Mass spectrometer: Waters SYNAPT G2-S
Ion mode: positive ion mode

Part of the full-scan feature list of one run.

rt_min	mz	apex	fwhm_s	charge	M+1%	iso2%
14.73	194.114	5.8e2	3	-	-	-
14.74	730.273	6.0e2	18	-	-	-
14.74	785.333	8.0e2	6	-	-	-
14.74	489.198	6.2e2	4	-	-	-
14.74	910.212	5.7e2	3	-	-	-
14.74	545.217	5.5e2	12	-	-	-
14.74	746.344	5.2e2	3	-	-	-
14.74	502.194	4.9e2	1	-	-	-
14.74	433.159	4.8e2	10	-	-	-
14.74	741.297	4.6e2	5	-	-	-
14.74	871.433	4.5e2	2	-	-	-
14.75	834.223	5.2e2	7	-	-	-
14.75	320.111	5.1e2	4	-	-	-
14.75	938.456	5.1e2	3	-	-	-
14.75	816.378	7.7e2	10	-	-	-
14.75	799.401	7.5e2	4	-	-	-
14.75	832.217	5.2e2	3	-	-	-
14.75	644.265	4.9e2	15	-	-	-
14.75	515.209	5.6e2	17	-	-	-
14.76	701.308	6.6e2	4	-	-	-
14.76	595.258	5.3e2	2	-	-	-
14.76	813.397	4.5e2	5	-	-	-
14.76	329.100	5.4e2	2	-	-	-
14.77	860.425	6.0e2	3	-	-	-
14.77	296.291	4.6e2	2	-	-	-
14.77	719.317	4.9e2	12	-	-	-
14.77	907.251	4.4e2	2	-	-	-
14.78	240.228	8.3e2	6	-	-	-
14.78	772.345	6.0e2	6	-	-	-
14.78	706.344	5.5e2	2	-	-	-
14.78	687.292	4.6e2	1	-	-	-
14.79	741.307	5.6e2	2	-	-	-
14.79	422.190	5.9e2	6	-	-	-
14.79	573.230	5.4e2	14	-	-	-
14.79	551.248	5.1e2	6	-	-	-
14.79	399.352	4.5e2	7	-	-	-
14.80	777.373	6.6e2	3	-	-	-
14.80	785.339	6.3e2	2	-	-	-
14.80	686.238	5.7e2	5	-	-	-
14.80	206.992	5.4e2	13	-	-	-
14.80	533.238	8.7e2	8	-	-	-
14.80	745.349	7.6e2	10	1	70	-
14.80	728.362	4.9e2	2	-	-	-
14.81	718.344	6.1e2	5	-	-	-
14.81	670.820	4.8e2	4	-	-	-
14.82	329.101	5.3e2	2	-	-	-
14.82	692.333	5.0e2	2	-	-	-
14.83	856.378	5.3e2	11	-	-	-
14.83	647.297	5.3e2	5	-	-	-
14.83	503.207	4.9e2	3	-	-	-
14.83	635.302	4.6e2	3	-	-	-
14.83	599.783	4.6e2	3	-	-	-
14.83	930.470	4.4e2	5	-	-	-
14.83	772.351	8.1e2	2	-	-	-
14.83	696.351	6.1e2	2	-	-	-
14.83	258.275	4.7e2	3	-	-	-
14.84	715.304	4.4e2	2	-	-	-
14.84	745.338	7.3e2	6	-	-	-
14.84	742.364	5.3e2	4	-	-	-
14.84	817.385	6.4e2	4	-	-	-
14.84	320.112	4.6e2	19	-	-	-
14.85	462.200	4.7e2	9	-	-	-
14.85	286.306	4.7e2	9	-	-	-
14.85	480.212	5.9e2	5	-	-	-
14.86	611.175	5.4e2	9	-	-	-
14.87	559.234	8.6e2	10	-	-	-
14.87	835.224	5.6e2	5	-	-	-
14.87	599.226	5.6e2	10	-	-	-
14.87	657.324	5.5e2	2	-	-	-
14.87	324.149	8.7e2	3	-	-	-
14.87	832.230	8.2e2	3	-	-	-
14.87	444.174	7.6e2	14	-	-	-
14.87	329.107	7.4e2	6	-	-	-
14.87	741.299	4.5e2	12	-	-	-
14.87	505.230	4.9e2	7	-	-	-
14.88	577.249	6.0e2	2	-	-	-
14.88	152.069	5.5e2	4	-	-	-
14.88	241.270	5.3e2	3	-	-	-
14.88	662.322	4.7e2	3	-	-	-
14.89	610.174	8.6e2	23	-	-	-
14.89	533.233	6.9e2	10	-	-	-
14.89	714.304	7.3e2	7	1	48	-
14.89	486.183	6.1e2	2	-	-	-
14.89	433.158	5.6e2	3	-	-	-
14.89	356.111	5.2e2	12	-	-	-
14.89	635.300	4.5e2	4	-	-	-
14.90	347.310	5.4e2	10	-	-	-
14.90	557.222	5.3e2	2	-	-	-
14.90	462.201	5.0e2	13	-	-	-
14.90	644.266	4.3e2	4	-	-	-
14.90	374.140	4.3e2	6	-	-	-
14.90	670.263	5.0e2	25	-	-	-
14.90	158.949	4.9e2	10	-	-	-
14.91	395.190	8.6e2	18	-	-	-
14.91	687.288	5.5e2	4	-	-	-
14.91	493.228	5.4e2	14	-	-	-
14.91	715.356	4.6e2	2	-	-	-
14.91	416.149	4.6e2	11	-	-	-
14.92	362.364	7.6e2	4	-	-	-
14.92	714.294	6.6e2	7	-	-	-
14.92	488.196	9.1e2	5	-	-	-
14.92	309.004	5.5e2	5	-	-	-
14.92	275.100	4.3e2	6	-	-	-
14.92	395.185	6.7e2	5	-	-	-
14.92	604.269	6.1e2	8	-	-	-
14.93	834.225	7.4e2	8	-	-	-
14.93	417.159	4.7e2	6	-	-	-
14.93	560.224	4.6e2	5	-	-	-
14.97	610.179	9.0e2	6	-	-	-
14.97	461.195	6.7e2	7	-	-	-
14.98	659.236	5.8e2	7	-	-	-
14.98	505.226	4.8e2	6	-	-	-
15.01	833.241	4.7e2	3	-	-	-
15.01	560.236	4.6e2	2	-	-	-
15.03	564.263	6.6e2	2	-	-	-
15.03	286.306	4.4e2	6	-	-	-
15.03	908.240	5.6e2	9	-	-	-
15.03	573.231	4.9e2	12	-	-	-
15.03	502.200	4.4e2	1	-	-	-
15.03	611.173	7.2e2	8	-	-	-
15.04	643.258	7.0e2	3	-	-	-
15.04	557.221	5.7e2	8	-	-	-
15.04	907.256	5.3e2	2	-	-	-
15.04	356.112	5.2e2	11	-	-	-
15.04	745.340	5.1e2	14	-	-	-
15.04	752.223	4.5e2	12	-	-	-
15.05	588.202	7.6e2	7	-	-	-
15.05	319.128	7.3e2	8	-	-	-
15.05	762.200	6.8e2	5	-	-	-
15.05	375.093	6.3e2	3	-	-	-
15.05	242.922	5.4e2	2	-	-	-
15.07	659.243	4.9e2	4	-	-	-
15.07	206.992	6.2e2	11	-	-	-
15.07	480.214	4.9e2	7	-	-	-
15.07	485.199	4.7e2	2	-	-	-
15.07	688.197	7.2e2	4	-	-	-
15.07	349.325	5.4e2	11	-	-	-
15.08	329.102	5.6e2	5	-	-	-
15.08	907.237	6.2e2	4	-	-	-
15.09	258.276	6.0e2	5	-	-	-
15.09	630.274	5.2e2	8	1	50	-
15.09	433.159	4.8e2	6	-	-	-
15.09	351.151	5.1e2	5	-	-	-
15.09	564.265	5.0e2	3	-	-	-
15.09	648.290	4.8e2	3	-	-	-
15.09	576.261	5.2e2	12	-	-	-
15.09	701.304	4.7e2	3	-	-	-
15.12	184.991	4.8e2	4	-	-	-
15.14	391.148	5.4e2	13	-	-	-
15.14	432.181	4.4e2	6	-	-	-
15.14	417.167	4.9e2	6	-	-	-
15.14	324.150	5.7e2	8	-	-	-
15.14	329.103	4.8e2	4	-	-	-
15.16	721.496	4.9e2	5	-	-	-
15.17	242.284	4.6e2	6	-	-	-
15.17	364.138	4.4e2	6	-	-	-
15.17	506.212	4.3e2	16	-	-	-
15.20	240.231	5.6e2	4	-	-	-
15.20	688.188	5.4e2	13	-	-	-
15.23	268.297	4.7e2	10	-	-	-
15.24	346.127	8.7e2	14	1	29	-
15.24	532.229	7.5e2	1	-	-	-
15.24	296.290	5.2e2	8	-	-	-
15.25	763.206	7.2e2	14	-	-	-
15.25	435.171	5.4e2	9	-	-	-
15.25	374.337	5.4e2	5	-	-	-
15.25	324.144	7.4e2	7	-	-	-
15.25	199.106	6.9e2	6	-	-	-
15.25	319.126	5.0e2	15	-	-	-
15.25	241.267	4.4e2	7	-	-	-
15.26	430.157	7.0e2	4	-	-	-
15.26	329.101	4.9e2	20	-	-	-
15.27	417.161	7.7e2	10	-	-	-
15.27	479.203	5.1e2	3	-	-	-
15.29	466.226	5.2e2	4	-	-	-
15.29	688.195	4.8e2	5	-	-	-
15.31	432.173	6.9e2	7	-	-	-
15.33	479.210	7.1e2	18	-	-	-
15.33	183.192	4.9e2	7	-	-	-
15.33	400.138	4.8e2	5	-	-	-
15.34	532.236	6.3e2	15	-	-	-
15.36	341.013	4.5e2	17	-	-	-
15.36	329.107	4.3e2	11	-	-	-
15.37	550.248	4.8e2	15	-	-	-
15.37	837.239	4.5e2	7	-	-	-
15.37	432.169	4.5e2	3	-	-	-
15.45	415.146	7.2e2	17	1	40	-
15.45	559.233	4.7e2	20	-	-	-
15.46	306.306	7.9e2	7	-	-	-
15.47	341.011	5.3e2	3	-	-	-
15.52	985.270	8.2e2	12	-	-	-
15.56	429.081	7.8e2	6	-	-	-
15.58	947.273	5.5e2	12	1	96	82
15.58	479.212	4.9e2	20	-	-	-
15.58	1022.287	4.4e2	10	-	-	-
15.59	280.093	4.7e2	36	-	-	-
15.59	417.157	4.7e2	6	-	-	-
15.60	258.275	5.4e2	34	-	-	-
15.60	415.147	8.5e2	4	-	-	-
15.60	542.558	7.3e2	13	-	-	-
15.60	536.161	7.0e2	4	-	-	-
15.60	687.184	6.8e2	7	-	-	-
15.66	242.278	6.9e2	11	-	-	-
15.73	1021.289	4.5e2	13	-	-	-
15.76	752.216	5.3e2	16	-	-	-
15.79	571.590	5.6e2	19	-	-	-
15.82	326.964	4.4e2	10	-	-	-
15.83	356.066	7.0e2	32	-	-	-
15.83	266.997	4.4e2	11	-	-	-
15.87	1061.273	5.7e2	24	1	45	-
15.90	794.707	5.2e2	12	-	-	-
15.90	1097.301	4.6e2	13	-	-	-
15.92	1134.284	8.6e2	12	-	-	-
15.92	768.690	4.4e2	17	-	-	-
15.95	414.164	5.6e2	42	-	-	-
15.95	898.763	6.4e2	10	-	-	-
15.95	324.148	6.0e2	6	-	-	-
15.95	846.741	4.7e2	11	-	-	-
15.95	282.050	4.7e2	9	-	-	-
15.95	430.083	4.6e2	19	-	-	-
15.96	782.711	5.4e2	31	-	-	-
15.98	762.200	8.6e2	19	-	-	-
15.98	899.773	5.3e2	5	-	-	-
15.99	551.622	6.9e2	9	-	-	-
16.00	149.025	7.3e2	9	-	-	-
16.00	896.754	5.2e2	20	1	59	-
16.03	551.495	8.2e2	20	-	-	-
16.03	415.031	5.9e2	33	-	-	-
16.03	794.710	5.6e2	20	1	60	-
16.03	872.756	5.3e2	8	-	-	-
16.03	820.734	4.9e2	14	-	-	-
16.09	577.510	6.0e2	21	-	-	-
16.09	752.234	5.6e2	8	-	-	-
16.13	794.718	6.3e2	8	-	-	-
16.13	810.741	5.2e2	22	1	74	-
16.13	153.112	4.6e2	6	-	-	-
16.14	523.463	7.9e2	16	-	-	-
16.14	820.726	6.2e2	12	-	-	-
16.15	850.767	6.3e2	9	-	-	-
16.20	898.772	7.0e2	17	-	-	-
16.20	900.785	6.6e2	16	-	-	-
16.20	808.727	6.7e2	7	-	-	-
16.20	324.144	5.8e2	18	-	-	-
16.21	523.592	4.4e2	7	-	-	-
16.24	357.063	5.9e2	19	-	-	-
16.24	431.081	5.0e2	2	-	-	-
16.24	307.124	4.8e2	18	-	-	-
16.24	796.725	8.5e2	26	1	64	-
16.24	849.763	7.6e2	10	-	-	-
16.24	1135.297	6.0e2	32	-	-	-
16.24	824.767	5.4e2	2	-	-	-
16.24	875.777	5.3e2	10	-	-	-
16.24	575.495	4.3e2	13	-	-	-
16.25	824.754	8.7e2	19	-	-	-
16.25	822.734	7.1e2	5	1	62	-
16.25	346.126	6.5e2	25	-	-	-
16.25	537.478	6.0e2	6	1	37	-
16.25	903.807	5.1e2	3	1	66	-
16.25	522.590	6.7e2	42	-	-	-
16.26	537.486	5.7e2	9	-	-	-
16.26	549.480	4.7e2	24	-	-	-
16.26	613.172	8.8e2	25	-	-	-
16.26	688.188	8.6e2	37	-	-	-
16.26	902.801	8.0e2	11	-	-	-
16.26	848.760	6.7e2	25	-	-	-
16.26	324.142	4.6e2	6	-	-	-
16.26	834.746	4.5e2	22	-	-	-
16.32	810.742	8.1e2	21	-	-	-
16.32	388.388	7.4e2	10	-	-	-
16.34	850.773	5.9e2	25	1	64	-
16.34	551.500	5.4e2	5	-	-	-
16.35	763.199	6.0e2	9	-	-	-
16.39	285.330	4.6e2	22	-	-	-
16.40	603.525	4.7e2	13	-	-	-
16.41	874.773	8.4e2	13	-	-	-
16.41	823.749	5.6e2	9	-	-	-
16.41	752.231	7.3e2	4	-	-	-
16.41	836.756	6.2e2	26	-	-	-
16.41	796.724	4.7e2	2	-	-	-
16.42	825.756	6.5e2	10	1	26	-
16.42	324.146	5.6e2	5	-	-	-
16.43	149.026	6.9e2	8	-	-	-
16.43	849.755	4.7e2	9	-	-	-
16.44	552.626	4.6e2	15	-	-	-
16.46	878.798	5.0e2	8	-	-	-
16.46	335.336	4.6e2	20	-	-	-
16.47	898.764	4.9e2	21	-	-	-
16.47	215.253	4.4e2	11	-	-	-
16.50	151.096	5.0e2	5	-	-	-
16.50	877.795	4.9e2	8	-	-	-
16.56	503.097	6.9e2	13	-	-	-
16.58	824.758	6.9e2	10	1	46	-
16.58	388.385	4.6e2	8	-	-	-
16.58	538.162	6.0e2	5	-	-	-
16.58	516.237	5.0e2	17	-	-	-
16.58	565.509	4.4e2	13	-	-	-
16.59	337.136	5.2e2	13	-	-	-
16.60	346.305	5.4e2	6	-	-	-
16.64	538.154	6.3e2	19	-	-	-
16.64	124.086	5.9e2	4	-	-	-
16.64	596.192	4.4e2	38	-	-	-
16.65	1132.309	8.9e2	14	-	-	-
16.65	824.763	4.4e2	4	-	-	-
16.67	337.138	5.2e2	15	-	-	-
16.67	307.124	5.1e2	13	-	-	-
16.67	910.261	5.2e2	10	-	-	-
16.67	852.789	4.5e2	12	-	-	-
16.75	341.176	4.6e2	13	-	-	-
16.76	324.143	6.1e2	16	-	-	-
16.77	688.198	5.0e2	10	-	-	-
16.77	333.027	4.5e2	3	-	-	-
16.81	516.230	4.8e2	12	-	-	-
16.83	332.894	4.4e2	6	-	-	-
16.83	460.470	5.9e2	12	-	-	-
16.84	1133.307	5.5e2	4	-	-	-
16.84	102.090	4.6e2	7	-	-	-
16.86	415.029	4.4e2	7	-	-	-
16.88	422.188	4.5e2	11	-	-	-
16.88	208.094	6.9e2	7	-	-	-
16.88	376.352	4.5e2	19	-	-	-
16.90	280.093	7.2e2	11	-	-	-
16.90	226.104	7.0e2	46	-	-	-
16.90	269.098	4.6e2	13	-	-	-
16.94	402.404	6.4e2	17	-	-	-
16.94	151.096	4.7e2	12	-	-	-
17.00	332.301	4.9e2	10	-	-	-
17.01	516.535	8.7e2	43	-	-	-
17.01	388.390	7.7e2	16	-	-	-
17.01	460.473	6.0e2	18	-	-	-
17.01	753.229	5.3e2	8	-	-	-
17.01	343.290	4.6e2	19	-	-	-
17.04	1059.285	5.6e2	11	-	-	-
17.05	1133.288	8.2e2	4	-	-	-
17.07	230.245	7.5e2	30	-	-	-
17.09	910.257	6.5e2	9	-	-	-
17.11	269.096	6.6e2	103	-	-	-
17.11	516.236	6.1e2	14	-	-	-
17.11	351.151	4.6e2	23	-	-	-
17.11	207.030	4.6e2	13	-	-	-
17.11	332.992	4.5e2	12	-	-	-
17.20	836.215	4.9e2	7	-	-	-
17.21	488.498	4.4e2	14	-	-	-
17.22	346.308	5.7e2	14	-	-	-
17.23	356.066	5.4e2	37	-	-	-
17.24	911.232	4.7e2	7	-	-	-
17.27	307.125	5.9e2	36	-	-	-
17.28	614.175	4.5e2	25	1	50	-
17.28	183.192	4.9e2	5	-	-	-
17.32	324.148	6.2e2	10	-	-	-
17.32	504.102	5.2e2	8	-	-	-
17.33	402.406	5.7e2	14	-	-	-
17.33	985.263	7.1e2	27	-	-	-
17.33	346.303	4.5e2	7	-	-	-
17.38	911.243	7.5e2	34	-	-	-
17.41	335.339	6.2e2	14	-	-	-
17.45	402.400	4.6e2	15	-	-	-
17.45	613.168	7.2e2	9	-	-	-
17.45	268.259	5.8e2	20	-	-	-
17.51	351.148	4.5e2	3	-	-	-
17.53	415.032	6.7e2	6	-	-	-
17.53	542.559	5.1e2	18	-	-	-
17.53	324.152	4.9e2	28	-	-	-
17.53	1134.297	4.4e2	19	-	-	-
17.54	154.085	8.6e2	11	-	-	-
17.54	388.388	7.4e2	24	1	26	-
17.54	614.167	5.1e2	17	-	-	-
17.58	763.207	8.0e2	28	-	-	-
17.58	1132.285	5.1e2	11	-	-	-
17.68	376.353	4.6e2	24	-	-	-
17.70	202.177	6.1e2	14	-	-	-
17.73	332.300	5.3e2	8	-	-	-
17.73	837.220	5.4e2	21	-	-	-
17.75	503.096	5.1e2	10	-	-	-
17.84	710.196	7.1e2	48	1	55	-
17.86	1133.302	6.1e2	36	-	-	-
17.86	911.256	4.4e2	9	-	-	-
17.89	226.105	6.1e2	17	-	-	-
17.89	215.254	5.9e2	14	-	-	-
17.89	836.212	5.3e2	6	-	-	-
17.91	460.471	5.7e2	19	-	-	-
17.91	837.228	8.7e2	6	1	26	-
17.91	333.011	6.2e2	5	-	-	-
17.92	356.066	5.6e2	25	-	-	-
17.92	1133.307	5.1e2	11	-	-	-
17.92	333.048	4.7e2	8	-	-	-
17.92	430.086	4.4e2	10	-	-	-
18.07	332.979	5.3e2	12	-	-	-
18.08	332.298	4.5e2	10	2	39	-
18.13	763.212	5.9e2	12	-	-	-
18.14	1132.307	5.9e2	12	-	-	-
18.14	124.085	4.6e2	15	-	-	-
18.15	688.201	6.9e2	8	-	-	-
18.15	1059.287	6.6e2	9	-	-	-
18.15	1133.290	5.5e2	22	-	-	-
18.15	324.143	4.5e2	10	-	-	-
18.18	351.150	4.8e2	35	-	-	-
18.18	415.026	4.6e2	12	-	-	-
18.18	544.901	4.6e2	40	-	-	-
18.18	343.291	4.5e2	23	-	-	-
18.23	268.260	4.7e2	26	-	-	-
